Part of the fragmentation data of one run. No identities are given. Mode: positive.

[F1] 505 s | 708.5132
209.058,"0.04"; 383.136,"0.04"; 439.195,"0.15";
440.197,"0.04"; 495.263,"0.96"; 496.265,"0.25";
497.268,"0.08"; 551.327,"1.00"; 552.330,"0.45";
553.337,"0.05"; 607.389,"0.77"; 608.394,"0.33";
609.390,"0.05"; 663.457,"0.71"; 664.458,"0.36";
665.466,"0.09"

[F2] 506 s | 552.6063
282.304,"0.02"; 283.253,"0.02"; 296.318,"0.59";
297.321,"0.15"; 300.313,"0.07"; 534.596,"0.07";
535.601,"0.03"; 550.625,"0.20"; 552.606,"1.00"

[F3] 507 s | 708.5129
227.042,"0.03"; 439.196,"0.21"; 440.203,"0.05";
495.263,"0.88"; 496.264,"0.18"; 497.260,"0.03";
551.326,"1.00"; 552.331,"0.34"; 553.334,"0.07";
607.394,"0.85"; 608.394,"0.53"; 609.390,"0.09";
663.453,"0.77"; 664.459,"0.34"; 665.458,"0.07"

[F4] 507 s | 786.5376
122.065,"0.04"; 123.012,"0.03"; 123.060,"0.05";
124.057,"1.00"; 137.028,"0.03"; 439.200,"0.09";
495.262,"0.28"; 496.267,"0.10"; 551.328,"0.35";
552.324,"0.10"; 607.393,"0.38"; 608.392,"0.17";
614.487,"0.03"; 620.543,"0.04"; 663.458,"0.21";
664.461,"0.10"; 784.126,"0.05"

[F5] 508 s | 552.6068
268.286,"0.01"; 282.299,"0.02"; 296.318,"0.67";
297.322,"0.13"; 298.325,"0.01"; 300.315,"0.06";
301.321,"0.01"; 534.597,"0.10"; 535.598,"0.04";
550.627,"0.22"; 552.606,"1.00"

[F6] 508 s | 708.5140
123.014,"0.05"; 137.029,"0.04"; 216.902,"0.04";
383.131,"0.04"; 438.191,"0.05"; 439.200,"0.19";
440.200,"0.06"; 495.264,"0.95"; 496.269,"0.29";
551.328,"0.90"; 552.328,"0.30"; 553.345,"0.08";
607.390,"1.00"; 608.395,"0.34"; 609.398,"0.11";
663.455,"0.48"; 664.459,"0.31"; 665.467,"0.08";
666.462,"0.03"; 705.494,"0.04"; 706.596,"0.04"

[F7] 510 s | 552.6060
123.010,"0.01"; 240.250,"0.01"; 282.302,"0.03";
296.318,"0.53"; 297.320,"0.13"; 298.325,"0.01";
300.314,"0.05"; 301.314,"0.01"; 534.597,"0.06";
535.596,"0.02"; 550.626,"0.18"; 552.606,"1.00"

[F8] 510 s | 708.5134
437.185,"0.04"; 439.198,"0.22"; 495.263,"0.70";
496.269,"0.23"; 497.261,"0.06"; 551.325,"1.00";
552.331,"0.37"; 553.335,"0.10"; 607.392,"0.85";
608.393,"0.41"; 609.398,"0.07"; 663.458,"0.72";
664.454,"0.33"; 665.467,"0.07"

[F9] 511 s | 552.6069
268.285,"0.01"; 282.303,"0.02"; 296.318,"0.54";
297.322,"0.12"; 298.323,"0.02"; 300.315,"0.04";
324.352,"0.01"; 534.596,"0.09"; 535.601,"0.03";
550.628,"0.19"; 552.607,"1.00"

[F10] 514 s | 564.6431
90.942,"0.02"; 181.061,"0.02"; 282.271,"0.02";
283.258,"0.02"; 284.284,"0.02"; 284.310,"0.02";
310.303,"0.02"; 311.286,"0.07"; 312.309,"0.02";
392.169,"0.02"; 561.392,"0.05"; 562.540,"0.03";
564.642,"1.00"

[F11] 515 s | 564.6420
158.941,"0.02"; 197.057,"0.02"; 282.262,"0.02";
283.249,"0.02"; 284.282,"0.04"; 310.295,"0.05";
311.284,"0.05"; 312.317,"0.04"; 561.367,"0.02";
561.534,"0.03"; 562.399,"0.04"; 562.598,"0.03";
564.643,"1.00"

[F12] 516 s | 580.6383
85.066,"0.01"; 179.078,"0.01"; 223.079,"0.01";
237.095,"0.01"; 268.287,"0.06"; 269.288,"0.02";
272.280,"0.02"; 282.300,"0.01"; 296.318,"0.16";
297.323,"0.04"; 298.327,"0.01"; 300.315,"0.01";
310.330,"0.01"; 311.338,"0.01"; 324.353,"0.18";
325.352,"0.04"; 328.349,"0.02"; 329.344,"0.01";
352.384,"0.09"; 353.387,"0.02"; 356.379,"0.01";
515.260,"0.01"; 562.627,"0.09"; 563.635,"0.03";
578.580,"0.01"; 578.660,"0.05"; 580.638,"1.00"

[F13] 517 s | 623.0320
247.914,"0.04"; 269.924,"0.05"; 287.935,"0.04";
289.933,"0.09"; 311.937,"0.04"; 329.947,"0.05";
331.941,"0.07"; 351.950,"0.05"; 353.944,"0.07";
393.962,"0.22"; 395.959,"0.04"; 411.973,"0.05";
413.968,"0.10"; 415.966,"0.13"; 455.982,"0.17";
457.985,"0.04"; 475.995,"0.19"; 477.983,"0.32";
478.987,"0.05"; 540.004,"0.79"; 541.008,"0.09";
558.016,"0.35"; 620.707,"0.08"; 623.031,"1.00"

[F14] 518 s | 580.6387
223.076,"0.01"; 267.104,"0.01"; 268.286,"0.07";
269.287,"0.02"; 272.282,"0.01"; 293.161,"0.01";
295.140,"0.01"; 296.317,"0.19"; 297.320,"0.04";
298.324,"0.01"; 300.311,"0.03"; 310.332,"0.01";
324.350,"0.17"; 325.355,"0.05"; 326.357,"0.01";
328.346,"0.02"; 329.354,"0.01"; 338.369,"0.01";
352.386,"0.06"; 353.386,"0.03"; 356.382,"0.01";
357.381,"0.01"; 521.306,"0.01"; 562.629,"0.07";
563.633,"0.03"; 578.605,"0.01"; 578.657,"0.04";
580.639,"1.00"

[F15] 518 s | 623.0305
269.923,"0.04"; 289.929,"0.07"; 290.915,"0.04";
309.938,"0.03"; 311.285,"0.03"; 331.945,"0.09";
351.954,"0.06"; 353.945,"0.05"; 371.959,"0.04";
373.953,"0.04"; 393.962,"0.18"; 413.969,"0.07";
415.966,"0.09"; 455.979,"0.17"; 457.976,"0.03";
475.992,"0.17"; 477.983,"0.25"; 540.004,"0.86";
541.005,"0.10"; 558.014,"0.23"; 620.704,"0.07";
623.032,"1.00"

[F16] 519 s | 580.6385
123.014,"0.01"; 123.051,"0.01"; 254.274,"0.01";
268.285,"0.07"; 269.295,"0.01"; 272.279,"0.01";
282.265,"0.01"; 282.300,"0.01"; 283.248,"0.01";
296.318,"0.25"; 297.323,"0.04"; 300.312,"0.03";
310.334,"0.01"; 324.351,"0.16"; 325.356,"0.04";
326.357,"0.01"; 328.341,"0.02"; 338.367,"0.01";
352.384,"0.09"; 353.389,"0.02"; 562.625,"0.08";
563.630,"0.05"; 564.631,"0.01"; 578.614,"0.02";
578.660,"0.04"; 580.639,"1.00"

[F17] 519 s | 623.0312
269.922,"0.05"; 287.933,"0.06"; 289.928,"0.07";
331.944,"0.10"; 351.949,"0.11"; 393.964,"0.22";
394.961,"0.04"; 413.968,"0.11"; 415.965,"0.14";
455.981,"0.22"; 475.988,"0.23"; 477.984,"0.33";
478.987,"0.05"; 540.003,"0.91"; 541.004,"0.10";
558.015,"0.30"; 559.019,"0.05"; 620.705,"0.11";
623.032,"1.00"

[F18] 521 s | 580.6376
90.942,"0.01"; 181.063,"0.01"; 237.094,"0.01";
254.266,"0.01"; 268.285,"0.08"; 269.288,"0.02";
272.278,"0.01"; 281.284,"0.01"; 282.267,"0.01";
282.303,"0.01"; 296.319,"0.22"; 297.323,"0.05";
300.317,"0.01"; 310.336,"0.01"; 311.283,"0.01";
324.353,"0.17"; 325.355,"0.04"; 328.348,"0.01";
329.351,"0.01"; 338.363,"0.01"; 352.383,"0.08";
353.389,"0.02"; 357.381,"0.01"; 562.628,"0.07";
563.632,"0.04"; 564.636,"0.01"; 578.656,"0.05";
580.639,"1.00"

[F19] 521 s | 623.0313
287.931,"0.04"; 289.931,"0.06"; 290.911,"0.06";
291.925,"0.04"; 311.284,"0.04"; 331.944,"0.06";
351.951,"0.10"; 353.948,"0.04"; 393.964,"0.16";
395.956,"0.03"; 411.976,"0.04"; 413.970,"0.12";
415.966,"0.11"; 455.983,"0.14"; 457.981,"0.05";
475.990,"0.19"; 477.986,"0.35"; 478.989,"0.04";
540.002,"0.66"; 541.003,"0.07"; 558.014,"0.22";
559.015,"0.04"; 620.705,"0.06"; 623.032,"1.00"

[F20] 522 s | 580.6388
195.079,"0.01"; 203.090,"0.01"; 237.088,"0.01";
254.269,"0.01"; 268.285,"0.09"; 269.288,"0.02";
282.266,"0.01"; 282.300,"0.02"; 296.318,"0.21";
297.324,"0.04"; 300.314,"0.02"; 310.337,"0.02";
324.351,"0.18"; 325.356,"0.06"; 326.359,"0.01";
328.349,"0.02"; 352.384,"0.08"; 353.386,"0.01";
356.378,"0.01"; 562.629,"0.07"; 563.638,"0.04";
564.631,"0.01"; 578.610,"0.01"; 578.660,"0.06";
580.638,"1.00"

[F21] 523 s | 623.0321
125.963,"0.04"; 289.926,"0.07"; 290.919,"0.04";
329.948,"0.05"; 331.939,"0.08"; 351.952,"0.08";
352.936,"0.04"; 353.945,"0.05"; 373.957,"0.06";
393.962,"0.27"; 395.961,"0.09"; 413.970,"0.15";
415.965,"0.13"; 455.980,"0.19"; 457.976,"0.08";
475.988,"0.17"; 477.986,"0.35"; 478.983,"0.04";
540.004,"1.00"; 541.012,"0.10"; 558.013,"0.31";
559.015,"0.04"; 620.704,"0.10"; 623.032,"0.98"

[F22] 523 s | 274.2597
88.041,"0.09"; 106.053,"0.14"; 212.209,"0.04";
230.121,"0.05"; 254.233,"0.16"; 256.246,"0.25";
257.250,"0.07"; 272.242,"0.05"; 274.259,"1.00"

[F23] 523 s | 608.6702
137.030,"0.02"; 158.938,"0.02"; 237.089,"0.03";
296.319,"0.19"; 297.321,"0.06"; 300.316,"0.03";
301.320,"0.02"; 338.375,"0.02"; 352.386,"0.21";
353.388,"0.06"; 356.383,"0.02"; 590.659,"0.07";
591.669,"0.04"; 605.379,"0.02"; 605.416,"0.03";
606.657,"0.05"; 608.669,"1.00"

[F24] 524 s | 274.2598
88.041,"0.10"; 100.045,"0.06"; 102.057,"0.06";
106.055,"0.05"; 254.232,"0.11"; 256.244,"0.18";
274.259,"1.00"

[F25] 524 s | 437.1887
100.076,"0.05"; 172.997,"0.04"; 195.080,"0.04";
223.079,"0.05"; 253.087,"0.07"; 267.105,"0.04";
317.157,"0.04"; 435.200,"0.10"; 435.268,"0.09";
437.186,"1.00"

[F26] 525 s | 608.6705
104.935,"0.02"; 137.029,"0.02"; 282.299,"0.03";
296.318,"0.21"; 297.325,"0.05"; 300.313,"0.03";
352.383,"0.23"; 353.389,"0.05"; 354.387,"0.02";
356.378,"0.02"; 437.192,"0.04"; 590.659,"0.06";
591.653,"0.04"; 606.656,"0.07"; 608.670,"1.00"

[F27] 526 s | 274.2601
70.025,"0.05"; 88.040,"0.11"; 100.042,"0.06";
106.054,"0.05"; 124.058,"0.04"; 148.060,"0.05";
212.217,"0.06"; 230.121,"0.04"; 230.234,"0.05";
254.233,"0.13"; 256.247,"0.24"; 272.244,"0.05";
274.261,"1.00"

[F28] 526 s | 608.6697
151.049,"0.02"; 197.054,"0.02"; 282.302,"0.02";
296.320,"0.22"; 297.320,"0.05"; 300.320,"0.02";
352.383,"0.21"; 353.389,"0.04"; 354.391,"0.02";
437.203,"0.02"; 590.656,"0.07"; 591.661,"0.04";
605.377,"0.02"; 606.647,"0.06"; 606.693,"0.03";
608.670,"1.00"

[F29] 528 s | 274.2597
88.041,"0.11"; 102.059,"0.06"; 124.057,"0.03";
148.058,"0.06"; 212.219,"0.08"; 230.121,"0.05";
230.230,"0.04"; 254.231,"0.13"; 255.238,"0.04";
256.250,"0.11"; 274.259,"1.00"

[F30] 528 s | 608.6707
64.938,"0.02"; 193.064,"0.01"; 216.905,"0.02";
223.072,"0.02"; 235.117,"0.02"; 279.139,"0.02";
282.298,"0.01"; 296.318,"0.18"; 297.319,"0.06";
300.312,"0.02"; 311.286,"0.02"; 324.352,"0.02";
352.386,"0.14"; 353.393,"0.03"; 356.382,"0.03";
437.182,"0.03"; 590.659,"0.07"; 591.668,"0.02";
605.389,"0.03"; 606.657,"0.05"; 608.671,"1.00"

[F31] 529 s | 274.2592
70.026,"0.04"; 88.039,"0.10"; 106.053,"0.03";
212.212,"0.04"; 230.121,"0.05"; 254.229,"0.09";
256.246,"0.27"; 257.251,"0.05"; 274.259,"1.00"

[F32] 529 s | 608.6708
196.970,"0.02"; 231.040,"0.02"; 282.302,"0.02";
296.318,"0.22"; 297.321,"0.08"; 300.311,"0.02";
311.284,"0.02"; 352.383,"0.18"; 353.387,"0.04";
356.379,"0.03"; 437.187,"0.02"; 565.270,"0.02";
590.659,"0.07"; 591.676,"0.02"; 605.400,"0.02";
606.387,"0.02"; 606.421,"0.02"; 606.655,"0.07";
608.670,"1.00"

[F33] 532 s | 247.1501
83.024,"0.02"; 107.029,"0.05"; 124.057,"1.00";
125.060,"0.10"; 148.060,"0.22"; 149.067,"0.02";
165.088,"0.07"; 189.095,"0.03"

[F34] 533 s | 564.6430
90.941,"0.05"; 107.934,"0.02"; 158.938,"0.04";
221.100,"0.02"; 226.934,"0.03"; 282.264,"0.03";
283.250,"0.02"; 284.278,"0.04"; 310.302,"0.03";
311.281,"0.05"; 312.312,"0.05"; 561.298,"0.03";
561.403,"0.04"; 562.584,"0.02"; 564.641,"1.00"

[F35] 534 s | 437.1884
100.079,"0.08"; 123.012,"0.07"; 207.077,"0.05";
209.055,"0.04"; 223.078,"0.04"; 251.104,"0.05";
267.111,"0.04"; 303.109,"0.06"; 435.201,"0.04";
435.231,"0.15"; 435.304,"0.07"; 437.187,"1.00"

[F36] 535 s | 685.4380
158.937,"0.03"; 683.626,"0.04"; 685.437,"1.00"

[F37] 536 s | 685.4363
196.972,"0.03"; 216.905,"0.03"; 237.089,"0.03";
359.023,"0.03"; 683.633,"0.03"; 685.439,"1.00"

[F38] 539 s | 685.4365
106.935,"0.03"; 197.054,"0.03"; 685.438,"1.00"

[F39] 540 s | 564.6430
158.939,"0.02"; 282.264,"0.02"; 283.254,"0.02";
284.281,"0.03"; 310.301,"0.02"; 311.284,"0.03";
312.317,"0.02"; 479.220,"0.01"; 561.401,"0.01";
562.534,"0.02"; 562.621,"0.02"; 564.643,"1.00"

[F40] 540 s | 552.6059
268.289,"0.01"; 282.301,"0.03"; 296.319,"0.63";
297.322,"0.16"; 298.332,"0.01"; 300.312,"0.06";
301.318,"0.02"; 534.595,"0.07"; 535.599,"0.02";
550.627,"0.22"; 552.606,"1.00"

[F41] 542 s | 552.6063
268.285,"0.02"; 282.305,"0.03"; 296.319,"0.61";
297.322,"0.16"; 298.328,"0.03"; 300.314,"0.06";
534.595,"0.10"; 535.596,"0.04"; 550.628,"0.19";
552.607,"1.00"

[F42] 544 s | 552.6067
268.285,"0.02"; 282.304,"0.02"; 283.249,"0.01";
296.319,"0.60"; 297.321,"0.13"; 298.329,"0.02";
300.313,"0.06"; 301.318,"0.01"; 534.596,"0.08";
535.602,"0.04"; 550.626,"0.18"; 552.606,"1.00"

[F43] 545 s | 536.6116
64.938,"0.02"; 90.943,"0.02"; 195.079,"0.02";
226.933,"0.02"; 256.247,"0.10"; 264.252,"0.05";
281.282,"0.02"; 282.265,"0.06"; 283.250,"0.02";
284.284,"0.02"; 284.322,"0.02"; 311.283,"0.07";
471.782,"0.02"; 534.502,"0.02"; 534.595,"0.02";
536.611,"1.00"

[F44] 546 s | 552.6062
268.285,"0.02"; 282.302,"0.02"; 296.319,"0.62";
297.322,"0.15"; 298.326,"0.02"; 300.313,"0.06";
301.316,"0.02"; 534.594,"0.09"; 535.598,"0.03";
550.625,"0.22"; 552.607,"1.00"

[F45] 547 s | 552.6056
282.302,"0.02"; 296.318,"0.49"; 297.321,"0.11";
298.331,"0.01"; 300.312,"0.06"; 301.317,"0.01";
534.595,"0.07"; 535.598,"0.03"; 550.625,"0.17";
552.606,"1.00"

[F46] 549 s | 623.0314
289.929,"0.06"; 329.948,"0.04"; 331.944,"0.07";
333.941,"0.04"; 351.951,"0.08"; 353.947,"0.05";
393.962,"0.14"; 413.969,"0.11"; 415.964,"0.10";
455.982,"0.24"; 457.978,"0.05"; 475.990,"0.17";
477.986,"0.32"; 478.990,"0.05"; 540.003,"0.77";
541.004,"0.07"; 558.017,"0.19"; 559.016,"0.04";
620.705,"0.05"; 623.032,"1.00"

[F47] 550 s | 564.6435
158.939,"0.07"; 184.864,"0.02"; 226.931,"0.05";
282.265,"0.02"; 283.245,"0.03"; 284.283,"0.03";
302.290,"0.02"; 310.301,"0.02"; 311.285,"0.02";
312.318,"0.06"; 561.385,"0.03"; 562.301,"0.04";
562.404,"0.03"; 564.642,"1.00"

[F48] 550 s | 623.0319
287.933,"0.04"; 289.928,"0.06"; 329.949,"0.04";
331.943,"0.13"; 351.949,"0.07"; 353.944,"0.06";
373.952,"0.05"; 391.967,"0.04"; 393.964,"0.19";
413.968,"0.11"; 415.967,"0.12"; 455.983,"0.20";
457.981,"0.05"; 475.991,"0.19"; 477.985,"0.32";
478.984,"0.04"; 540.004,"0.95"; 541.007,"0.08";
558.013,"0.28"; 559.019,"0.04"; 623.031,"1.00"

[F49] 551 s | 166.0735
83.026,"0.14"; 107.030,"0.07"; 122.053,"0.05";
124.057,"1.00"; 125.041,"0.06"; 125.057,"0.10"

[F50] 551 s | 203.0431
117.025,"0.04"; 122.044,"0.04"; 140.925,"0.04";
159.064,"0.08"; 161.081,"0.04"; 163.010,"0.10";
164.014,"0.08"; 170.059,"0.07"; 187.011,"0.04";
188.019,"0.15"; 189.024,"0.04"; 203.043,"1.00"

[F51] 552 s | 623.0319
125.962,"0.03"; 289.930,"0.05"; 291.923,"0.04";
331.943,"0.10"; 333.939,"0.04"; 351.952,"0.08";
353.945,"0.04"; 393.962,"0.18"; 395.958,"0.04";
413.971,"0.12"; 415.965,"0.12"; 455.983,"0.14";
457.976,"0.04"; 475.990,"0.19"; 477.986,"0.31";
478.980,"0.04"; 540.004,"0.80"; 541.006,"0.11";
558.014,"0.27"; 623.032,"1.00"

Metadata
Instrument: impact HD
Run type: blank
Study: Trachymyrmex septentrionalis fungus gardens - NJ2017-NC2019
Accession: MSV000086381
